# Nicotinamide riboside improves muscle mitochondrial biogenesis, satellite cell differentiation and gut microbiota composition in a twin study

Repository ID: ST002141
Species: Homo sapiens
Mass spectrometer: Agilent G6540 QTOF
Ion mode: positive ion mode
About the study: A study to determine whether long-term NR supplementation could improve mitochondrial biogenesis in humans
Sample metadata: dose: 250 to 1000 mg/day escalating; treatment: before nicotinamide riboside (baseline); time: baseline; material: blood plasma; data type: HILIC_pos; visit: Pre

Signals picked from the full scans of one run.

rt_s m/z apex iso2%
56 416.337 2.9e3 -
56 288.218 1.9e5 2
56 783.635 8.5e3 -
56 121.051 7.9e3 -
56 414.322 4.5e3 -
56 358.259 4.0e3 -
56 781.621 2.7e3 -
57 310.202 4.2e4 -
57 757.622 1.8e4 -
57 190.144 4.4e3 -
57 276.198 3.8e3 -
57 172.133 2.4e3 -
57 150.059 1.5e4 -
57 86.060 7.0e3 -
57 755.606 3.8e3 -
58 116.107 4.0e3 -
58 202.181 3.5e3 -
58 412.307 3.0e3 -
58 743.605 2.5e3 -
59 666.334 1.3e4 19
59 274.184 5.6e3 -
59 342.185 2.5e3 -
59 729.591 8.1e4 -
59 727.575 1.6e4 -
59 338.342 1.2e4 -
59 241.093 2.7e3 -
59 330.228 2.5e3 -
60 386.290 1.1e4 -
60 922.010 8.7e3 -
60 388.306 7.4e3 -
60 717.589 6.7e3 11
60 715.573 4.8e3 -
60 725.557 4.5e3 -
60 343.296 3.2e3 -
61 703.576 3.2e5 9
61 144.138 2.6e3 -
62 701.560 1.6e5 -
62 184.073 4.4e3 -
62 1404.127 2.4e3 105
62 384.275 2.3e3 -
62 699.543 2.1e3 -
63 286.201 1.5e5 -
63 61.039 3.0e4 -
63 121.072 5.4e3 -
63 274.201 2.7e3 -
64 689.560 2.6e4 10
64 687.543 3.2e3 -
65 675.545 8.4e4 9
65 673.529 2.3e4 -
65 131.064 3.4e3 -
67 661.529 4.4e3 9
67 566.428 2.3e3 -
67 360.275 8.0e3 -
67 220.118 6.3e3 -
67 142.122 5.0e3 -
68 647.513 1.0e4 12
68 358.260 4.5e3 -
68 120.065 6.4e3 -
68 408.368 2.6e3 -
69 139.050 5.2e3 -
69 272.186 4.1e3 -
69 645.498 2.5e3 -
69 284.186 2.5e3 -
70 508.377 4.0e3 -
70 260.186 4.5e4 -
70 192.160 1.8e4 -
71 506.361 5.6e3 -
71 198.128 2.8e3 -
71 302.197 2.6e3 -
71 568.340 1.3e4 -
71 619.481 4.0e3 11
71 228.196 2.8e3 -
72 570.354 3.9e3 -
73 544.340 3.6e4 -
73 144.982 8.6e3 -
73 151.096 2.6e3 -
73 494.362 2.4e3 -
73 524.372 1.7e5 5
73 546.355 1.8e4 17
75 522.356 2.0e5 -
75 480.346 5.0e4 6
75 146.980 4.0e3 -
75 1045.720 4.0e3 -
75 1043.702 3.1e3 -
75 103.955 2.8e3 -
76 510.356 1.2e4 -
76 542.324 6.8e3 -
76 592.469 5.0e3 19
76 258.171 4.6e3 -
76 118.123 4.1e3 -
76 1041.685 3.5e3 -
77 520.341 2.7e5 -
77 508.341 2.1e3 -
78 1015.673 2.1e4 32
78 552.401 4.4e3 -
78 496.341 8.8e5 4
78 991.674 5.0e4 16
78 332.243 2.8e4 3
78 518.323 1.2e4 -
78 572.369 4.7e3 -
78 478.330 2.8e3 -
79 550.387 1.5e4 -
79 1063.674 1.0e4 -
79 534.295 3.8e3 13
79 564.439 3.0e3 -
79 487.225 2.2e3 -
79 568.340 1.1e5 20
79 1039.672 9.2e3 -
79 538.387 4.1e3 -
80 494.324 2.4e4 -
80 1019.703 9.7e3 21
80 1087.672 2.8e3 -
80 566.322 2.4e3 -
81 544.341 2.4e5 -
81 548.368 1.2e4 -
81 1091.702 4.7e3 -
81 536.371 2.8e3 -
81 1089.686 2.6e3 -
81 289.047 1.4e4 -
81 1067.702 1.3e4 -
81 482.325 6.4e3 -
81 291.045 6.2e3 -
81 158.104 4.9e3 -
81 59.060 3.5e3 -
82 114.066 2.0e6 -
82 227.126 9.6e5 1
82 524.372 8.3e5 5
82 546.355 7.7e4 -
82 86.071 8.3e3 -
82 158.154 5.2e3 -
82 172.119 2.3e3 -
83 1045.719 5.4e4 -
83 1065.687 8.1e3 -
84 522.356 1.3e6 -
84 542.324 4.5e4 -
84 246.171 3.5e4 2
84 560.310 2.3e3 -
84 504.345 2.2e3 -
84 396.163 2.2e3 -
84 1043.704 6.1e4 -
84 280.155 1.5e4 -
84 1031.702 7.1e3 -
84 1063.672 6.7e3 -
85 510.357 9.2e4 5
85 1041.688 8.5e4 -
85 468.309 1.4e4 4
85 1029.690 9.0e3 -
85 1061.656 3.7e3 -
85 585.271 2.7e3 -
86 520.341 2.1e6 -
86 1039.675 1.1e5 -
86 558.295 3.2e3 -
86 502.330 2.9e3 -
86 1015.677 3.3e5 27
86 1005.693 7.9e3 21
86 1037.656 4.5e3 -
86 528.299 3.0e3 14
86 1535.009 2.5e3 60
87 1511.009 6.1e3 50
87 142.086 5.2e3 -
87 496.341 6.2e6 4
87 991.676 7.3e5 16
87 508.375 2.9e4 -
87 184.074 2.0e4 -
87 478.330 9.9e3 -
87 1487.006 8.6e3 41
87 1003.702 6.2e3 -
87 125.000 4.2e3 -
87 554.393 2.2e3 -
87 258.110 2.2e3 -
88 1013.656 1.2e4 -
89 518.323 4.6e4 -
89 534.295 7.5e3 15
89 989.658 3.2e4 -
90 494.325 2.6e5 -
90 977.661 7.3e3 -
90 516.306 2.8e3 -
90 482.326 9.7e4 4
90 202.181 1.5e4 -
90 146.980 2.3e3 -
92 482.358 7.3e4 5
92 137.046 7.9e4 1
92 250.105 6.0e3 -
92 319.166 4.3e3 -
92 310.311 4.1e3 -
92 266.139 3.3e3 -
92 154.061 2.5e3 -
93 286.104 3.0e3 -
93 181.084 3.0e3 -
93 273.085 2.4e3 -
94 468.309 1.2e5 4
94 247.144 2.6e4 -
95 490.290 3.8e3 -
95 244.155 7.4e3 -
98 257.150 2.7e4 2
98 151.144 2.6e4 -
98 76.076 2.4e4 -
98 166.073 8.8e3 -
98 279.133 5.2e3 -
98 301.187 3.6e3 -
99 258.109 4.2e3 -
99 112.051 2.9e3 -
101 304.212 3.1e4 3
101 663.454 2.1e3 -
102 394.353 4.6e3 -
103 181.053 3.6e3 -
103 232.155 1.1e5 1
103 245.150 4.1e3 -
104 243.184 2.2e3 -
104 338.342 5.4e3 -
104 526.293 4.0e3 -
106 502.293 3.6e3 -
106 160.133 2.1e3 -
108 540.366 3.6e3 -
108 512.334 3.1e3 -
108 146.980 4.4e3 -
108 438.298 2.4e3 -
109 528.298 6.2e3 12
111 134.118 2.2e4 -
112 312.131 3.2e3 -
113 478.293 4.0e3 -
114 243.134 2.2e4 -
114 265.116 8.6e3 -
114 271.093 5.6e3 -
114 287.172 3.3e3 -
116 240.102 6.5e3 -
117 175.079 4.0e3 -
117 228.196 2.6e3 -
117 626.301 2.2e3 -
117 192.106 1.1e4 -
119 548.275 6.5e3 14
119 526.294 2.5e4 12
121 502.293 2.2e4 -
121 524.275 5.8e3 -
121 352.165 3.5e3 -
122 243.134 1.1e4 -
122 512.335 2.2e4 6
123 534.316 2.3e3 -
123 482.324 6.6e3 -
123 504.306 4.2e3 -
125 480.309 7.7e3 -
126 265.119 1.1e5 2
126 287.101 4.5e4 2
126 309.156 1.4e4 -
126 551.211 8.4e3 6
126 303.074 7.0e3 8
126 130.050 4.1e3 -
126 310.165 2.4e3 -
129 298.115 2.2e3 -
130 478.293 2.3e4 -
130 500.275 7.7e3 -
132 476.276 3.4e3 -
133 454.293 8.3e3 -
134 130.061 2.6e3 -
135 160.134 2.9e5 1
135 218.139 9.5e4 1
136 482.405 4.2e3 -
144 468.389 2.8e3 -
144 137.071 3.6e4 -
155 276.182 1.1e4 -
159 144.982 9.9e3 -
170 121.051 1.0e4 -
170 627.535 2.7e3 17
173 103.955 3.6e3 -
175 512.416 2.2e3 -
181 198.128 3.2e3 -
185 118.086 4.7e3 -
188 84.911 5.5e3 -
192 85.028 5.5e3 -
193 204.123 2.1e6 1
193 145.049 5.6e3 -
193 144.102 4.1e3 -
197 242.079 9.2e3 8
197 542.729 6.5e3 -
197 626.691 3.6e3 53
197 544.728 3.4e3 -
197 1046.498 2.4e3 -
198 794.611 3.8e3 -
198 878.572 3.3e3 84
198 962.533 3.2e3 90
198 1048.492 2.6e3 -
198 1132.454 2.6e3 -
199 710.652 3.4e3 73
199 1216.413 2.4e3 -
199 1384.336 2.1e3 54
199 1130.454 2.1e3 -
200 460.766 2.2e3 -
200 122.924 5.0e4 14
200 79.990 4.3e4 9
200 290.847 1.9e4 28
200 206.886 1.6e4 -
201 458.768 4.9e3 -
201 208.884 3.3e3 -
201 374.808 2.7e3 -
201 796.611 2.7e3 -
202 196.073 2.4e3 -
202 415.281 2.2e3 -
205 158.117 3.8e3 -
205 121.051 3.8e3 -
205 376.298 2.8e3 -
205 1008.074 2.3e3 -
206 114.893 1.0e4 -
206 262.758 3.4e3 -
206 260.761 2.7e3 -
206 338.688 2.2e3 -
207 336.691 2.9e3 -
212 922.010 4.2e3 -
212 173.092 3.7e3 -
213 338.342 3.9e4 4
213 188.826 2.3e3 -
213 112.896 1.9e4 -
213 146.081 5.2e3 -
213 79.990 3.3e3 -
214 186.828 2.6e3 -
215 158.067 2.6e3 -
216 146.118 3.7e4 2
218 382.380 7.1e3 -
218 323.053 2.4e3 -
223 131.118 2.2e3 -
227 262.165 4.0e3 -
227 164.074 3.4e3 -
227 132.102 6.9e3 -
229 468.390 2.7e3 -
230 394.353 3.8e3 -
230 452.395 2.5e3 -
232 144.102 2.4e4 -
232 438.379 4.1e3 -
232 175.108 5.6e3 -
232 526.431 3.2e3 -
235 424.363 2.2e3 20
236 198.128 2.8e3 -
236 121.051 9.0e3 -
237 130.159 3.3e3 -
237 570.457 2.3e3 -
238 228.196 2.3e3 -
238 408.369 2.3e3 -
239 482.405 4.0e3 -
239 284.295 2.6e3 -
240 178.087 5.5e3 -
241 310.311 3.4e3 -
241 125.107 2.4e3 -
244 156.042 7.3e3 -
244 162.124 7.2e3 -
244 118.086 1.5e6 -
244 235.166 2.1e4 3
244 59.072 8.8e3 -
244 176.140 5.8e3 -
244 58.065 5.4e3 -
244 140.068 2.5e3 -
251 192.139 2.2e3 -
252 84.080 2.2e3 -
253 130.086 3.7e4 -
254 166.086 3.3e5 1
254 120.080 4.8e4 -
255 131.049 2.5e3 -
255 103.955 2.2e3 -
259 132.102 5.1e5 1
259 86.096 8.3e4 -
259 186.113 4.8e3 -
261 144.081 3.8e3 -
262 205.098 3.2e5 1
262 188.071 8.8e4 1
262 243.054 9.7e3 -
262 159.092 7.1e3 -
262 146.061 6.1e3 -
262 409.187 2.8e3 -
262 118.065 2.8e3 -
262 132.081 2.7e3 -
262 143.073 2.3e3 -
262 209.093 1.8e4 -
262 192.066 2.6e3 -
263 176.129 2.7e3 -
265 146.980 2.8e3 -
265 130.086 5.7e3 -
266 151.096 2.1e3 -
266 144.102 3.5e4 -
268 229.155 1.6e4 -
270 148.097 4.0e3 -
271 194.118 3.8e3 -
271 162.113 6.0e3 -
273 132.102 3.4e5 -
273 86.096 6.9e4 -
273 138.055 5.4e4 1
273 248.150 2.0e4 -
278 144.982 5.1e3 -
279 122.081 2.9e3 -
279 195.123 2.8e3 -
282 105.042 5.2e3 -
283 566.886 9.2e3 -
284 226.951 9.4e4 -
284 90.977 7.9e4 1
284 158.964 3.6e4 -
284 362.925 1.7e4 4
284 430.912 1.6e4 -
284 498.899 1.2e4 4
284 634.873 7.4e3 7
284 702.860 7.0e3 -
284 770.848 5.9e3 -
284 282.119 2.9e3 -
284 294.938 1.4e4 -
